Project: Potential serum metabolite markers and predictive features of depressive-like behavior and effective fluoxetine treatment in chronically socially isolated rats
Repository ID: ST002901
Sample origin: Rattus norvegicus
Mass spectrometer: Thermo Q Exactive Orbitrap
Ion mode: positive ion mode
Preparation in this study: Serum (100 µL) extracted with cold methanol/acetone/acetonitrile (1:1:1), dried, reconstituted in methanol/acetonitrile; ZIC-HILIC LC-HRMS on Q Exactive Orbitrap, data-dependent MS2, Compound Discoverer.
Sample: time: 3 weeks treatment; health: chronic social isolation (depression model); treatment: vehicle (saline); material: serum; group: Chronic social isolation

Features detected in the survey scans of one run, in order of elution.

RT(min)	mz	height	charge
3.60	225.081	1.4e6	-
3.60	128.062	1.4e6	-
3.60	151.031	1.1e6	-
3.60	665.147	1.1e6	-
3.60	141.010	9.4e5	-
3.60	153.070	8.9e5	-
3.60	248.083	7.8e5	-
3.60	140.026	7.5e5	-
3.60	115.054	7.5e5	-
3.60	129.070	7.1e5	-
3.60	138.994	6.8e5	-
3.60	154.077	5.6e5	-
3.60	118.065	5.4e5	-
3.60	143.085	5.3e5	-
3.60	168.080	5.3e5	-
3.60	144.093	5.0e5	-
3.60	116.062	4.3e5	-
3.60	130.077	3.9e5	-
3.60	153.027	3.5e5	-
3.60	140.991	3.5e5	-
3.60	152.062	2.7e5	-
3.60	142.023	2.6e5	-
3.60	172.088	2.5e5	-
3.60	143.007	2.4e5	-
3.60	178.042	2.1e5	-
3.60	114.010	2.0e5	-
3.60	130.065	2.0e5	-
3.60	144.057	1.8e5	-
3.60	334.237	8.9e4	-
3.65	314.341	1.4e6	-
3.65	325.226	1.2e6	-
3.65	121.028	1.2e6	-
3.65	196.060	6.1e5	-
3.65	363.209	5.3e5	-
3.65	253.048	4.9e5	-
3.65	139.050	4.8e5	-
3.65	219.112	1.2e5	-
3.71	151.061	7.0e5	-
3.71	272.294	6.3e5	-
3.71	244.027	3.5e5	-
